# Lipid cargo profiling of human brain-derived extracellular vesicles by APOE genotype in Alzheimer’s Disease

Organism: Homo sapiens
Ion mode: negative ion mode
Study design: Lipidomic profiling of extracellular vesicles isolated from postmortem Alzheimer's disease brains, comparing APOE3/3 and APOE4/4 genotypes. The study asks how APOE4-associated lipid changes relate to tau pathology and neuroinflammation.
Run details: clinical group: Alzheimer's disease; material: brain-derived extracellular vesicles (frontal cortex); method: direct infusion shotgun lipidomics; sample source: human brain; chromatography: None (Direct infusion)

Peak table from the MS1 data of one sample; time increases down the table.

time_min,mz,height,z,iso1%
3.01,820.934,4.6e4,-,-
3.02,647.467,6.0e4,-,-
3.02,919.676,5.7e4,-,-
3.02,671.467,5.6e4,-,-
3.02,823.533,5.4e4,-,-
3.02,833.649,5.4e4,-,-
3.02,745.523,4.8e4,-,-
3.03,727.493,5.2e4,-,-
3.03,599.427,4.8e4,-,-
3.03,726.442,4.7e4,-,-
3.04,634.337,5.7e4,-,-
3.04,690.946,5.5e4,-,-
3.04,567.951,5.5e4,-,-
3.04,592.363,5.3e4,-,-
3.04,874.583,4.9e4,-,-
3.04,902.937,5.1e4,-,-
3.04,902.545,5.1e4,-,-
3.05,812.510,5.9e4,-,-
3.05,617.948,5.9e4,-,-
3.06,850.524,5.8e4,-,-
3.06,846.623,5.2e4,-,-
3.07,581.330,6.0e4,-,-
3.08,828.541,5.9e4,-,-
3.08,752.502,5.5e4,-,-
3.08,659.243,4.3e4,-,-
3.09,740.013,5.5e4,-,-
3.09,876.590,5.0e4,-,-
3.09,822.635,4.8e4,-,-
3.09,939.838,4.5e4,-,-
3.10,870.625,5.9e4,-,-
3.10,739.005,5.5e4,-,-
3.10,781.538,4.5e4,-,-
3.10,832.515,4.3e4,-,-
3.11,811.571,5.7e4,-,-
3.11,868.535,5.6e4,-,-
3.11,859.629,5.5e4,-,-
3.11,896.567,5.3e4,-,-
3.11,698.605,5.2e4,-,-
3.11,653.493,4.7e4,-,-
3.11,658.573,5.5e4,-,-
3.11,683.503,4.6e4,-,-
3.12,835.648,5.1e4,-,-
3.12,710.953,4.2e4,-,-
3.13,837.625,4.9e4,-,-
3.13,557.322,4.2e4,-,-
3.14,843.633,5.5e4,-,-
3.14,603.477,5.5e4,-,-
3.14,678.436,4.6e4,-,-
3.14,919.672,3.5e4,-,-
3.15,806.533,6.1e4,-,-
3.15,650.369,5.7e4,-,-
3.15,654.364,5.5e4,-,-
3.15,974.790,4.6e4,-,-
3.16,756.520,5.6e4,-,-
3.16,709.442,4.1e4,-,-
3.17,772.516,4.8e4,-,-
3.19,812.509,4.6e4,-,-
3.20,827.565,4.8e4,-,-
3.20,696.374,4.8e4,-,-
3.20,817.506,4.4e4,-,-
3.20,661.548,3.9e4,-,-
3.23,694.958,4.1e4,-,-
3.24,954.844,5.9e4,-,-
3.24,560.455,5.7e4,-,-
3.24,764.538,5.4e4,-,-
3.25,910.940,5.3e4,-,-
3.26,835.648,5.8e4,-,-
3.26,603.477,5.5e4,-,-
3.26,919.676,4.8e4,-,-
3.26,746.512,4.6e4,-,-
3.27,687.274,6.0e4,-,-
3.27,711.480,5.9e4,-,-
3.27,745.523,5.7e4,-,-
3.27,876.589,5.6e4,-,-
3.27,909.641,5.4e4,-,-
3.27,648.352,5.2e4,-,-
3.27,860.675,5.1e4,-,-
3.27,736.406,5.1e4,-,-
3.27,871.951,4.9e4,-,-
3.27,920.945,4.8e4,-,-
3.27,847.628,4.8e4,-,-
3.28,608.321,5.9e4,-,-
3.28,806.532,5.9e4,-,-
3.28,678.436,5.9e4,-,-
3.28,916.522,5.7e4,-,-
3.28,965.562,5.0e4,-,-
3.28,902.936,4.9e4,-,-
3.29,931.639,5.9e4,-,-
3.29,833.649,5.5e4,-,-
3.30,823.533,5.6e4,-,-
3.30,811.570,5.4e4,-,-
3.30,698.604,5.1e4,-,-
3.31,846.623,6.1e4,-,-
3.31,874.583,5.5e4,-,-
3.31,709.442,4.4e4,-,-
3.31,592.363,6.1e4,-,-
3.31,643.449,5.9e4,-,-
3.31,710.953,5.9e4,-,-
3.31,954.844,5.1e4,-,-
3.31,872.641,4.9e4,-,-
3.32,788.582,5.9e4,-,-
3.34,598.433,5.2e4,-,-
3.35,860.537,5.7e4,-,-
3.36,681.524,5.2e4,-,-
3.37,860.675,5.5e4,-,-
3.38,838.597,6.0e4,-,-
3.38,688.267,4.6e4,-,-
3.40,772.517,5.9e4,-,-
3.40,860.537,4.9e4,-,-
3.40,851.660,4.7e4,-,-
3.40,736.406,4.5e4,-,-
3.41,830.520,6.0e4,-,-
3.41,902.545,5.9e4,-,-
3.41,803.582,5.6e4,-,-
3.41,727.493,5.5e4,-,-
3.41,745.523,5.4e4,-,-
3.41,920.946,5.3e4,-,-
3.42,856.500,5.7e4,-,-
3.42,975.924,5.5e4,-,-
3.42,620.357,4.5e4,-,-
3.42,664.348,4.4e4,-,-
3.43,637.356,5.1e4,-,-
3.45,916.522,6.0e4,-,-
3.45,594.380,4.7e4,-,-
3.47,696.374,5.2e4,-,-
3.47,588.332,5.0e4,-,-
3.48,902.937,5.1e4,-,-
3.49,910.941,5.4e4,-,-
3.49,622.337,3.9e4,-,-
3.51,581.330,5.9e4,-,-
3.51,984.827,4.1e4,-,-
3.52,811.571,5.5e4,-,-
3.52,809.939,5.2e4,-,-
3.52,974.791,5.0e4,-,-
3.52,652.384,4.8e4,-,-
3.52,674.368,4.4e4,-,-
3.52,854.556,3.9e4,-,-
3.52,886.942,5.2e4,-,-
3.52,648.353,5.0e4,-,-
3.52,954.844,4.7e4,-,-
3.52,965.562,3.9e4,-,-
3.53,856.499,5.1e4,-,-
3.54,817.506,4.2e4,-,-
3.56,699.982,5.8e4,-,-
3.56,869.613,5.5e4,-,-
3.56,737.997,5.4e4,-,-
3.56,856.537,5.0e4,-,-
3.56,660.956,5.0e4,-,-
3.57,832.516,6.0e4,-,-
3.58,687.274,4.4e4,-,-
3.59,745.523,5.1e4,-,-
3.59,827.565,5.1e4,-,-
3.62,589.498,6.1e4,-,-
3.62,782.570,5.9e4,-,-
3.62,896.567,5.8e4,-,-
3.62,632.205,5.6e4,-,-
3.62,975.923,5.4e4,-,-
3.62,931.639,5.3e4,-,-
3.62,919.673,4.8e4,-,-
3.62,902.841,4.7e4,-,-
3.63,801.513,6.0e4,-,-
3.63,860.535,6.0e4,-,-
3.63,608.321,6.0e4,-,-
3.63,683.503,5.9e4,-,-
3.63,658.573,5.4e4,-,-
3.63,753.546,5.4e4,-,-
3.63,772.520,5.3e4,-,-
3.63,843.633,5.3e4,-,-
3.63,681.525,5.2e4,-,-
3.63,622.337,5.2e4,-,-
3.63,636.389,4.3e4,-,-
3.64,856.499,5.5e4,-,-
3.64,756.556,5.5e4,-,-
3.64,661.548,4.5e4,-,-
3.65,859.628,5.9e4,-,-
3.65,807.538,5.7e4,-,-
3.65,653.493,5.7e4,-,-
3.65,591.404,5.4e4,-,-
3.65,805.504,4.8e4,-,-
3.65,676.384,4.7e4,-,-
3.66,920.945,5.4e4,-,-
3.66,659.539,4.7e4,-,-
3.68,803.582,5.9e4,-,-
3.68,845.568,5.2e4,-,-
3.68,930.536,4.1e4,-,-
3.69,902.937,5.1e4,-,-
3.72,710.953,6.1e4,-,-
3.72,820.952,5.8e4,-,-
3.72,954.844,5.4e4,-,-
3.72,682.395,4.8e4,-,-
3.72,814.598,3.9e4,-,-
3.74,699.981,5.5e4,2,123
3.75,902.548,3.9e4,-,-
3.76,845.568,5.0e4,-,-
3.76,591.404,5.0e4,-,-
3.76,916.621,4.8e4,-,-
3.76,654.364,4.5e4,-,-
3.76,753.546,4.3e4,-,-
3.77,974.791,6.1e4,-,-
3.77,813.585,5.8e4,-,-
3.77,660.555,5.4e4,-,-
3.77,756.556,5.2e4,-,-
3.77,620.357,5.0e4,-,-
3.77,871.951,4.8e4,-,-
3.77,678.363,4.8e4,-,-
3.78,794.951,5.5e4,-,-
3.81,812.510,6.1e4,-,-
3.81,637.356,5.3e4,-,-
3.81,700.989,4.5e4,-,-
3.81,647.467,4.3e4,-,-
3.81,622.337,3.9e4,-,-
3.82,806.533,5.5e4,-,-
3.82,636.389,5.3e4,-,-
3.82,868.536,5.1e4,-,-
3.82,653.493,4.4e4,-,-
3.82,594.380,4.2e4,-,-
3.82,818.550,3.9e4,-,-
3.86,699.480,5.4e4,-,-
3.86,975.836,5.4e4,-,-
3.86,632.205,5.3e4,-,-
3.86,752.502,4.8e4,-,-
3.86,919.840,4.4e4,-,-
3.87,872.640,5.7e4,-,-
3.87,843.632,5.5e4,-,-
3.87,851.528,5.1e4,-,-
3.87,939.838,5.0e4,-,-
3.87,830.520,4.2e4,-,-
3.87,620.358,4.1e4,-,-
3.88,858.930,4.9e4,-,-
3.92,676.384,5.6e4,-,-
3.92,916.620,4.9e4,-,-
3.93,856.499,5.1e4,-,-
3.93,664.348,4.6e4,-,-
3.93,701.496,5.6e4,-,-
3.93,869.613,5.1e4,-,-
3.93,728.514,4.4e4,-,-
3.93,851.565,3.8e4,-,-
3.94,821.519,6.0e4,-,-
3.97,870.552,5.6e4,-,-
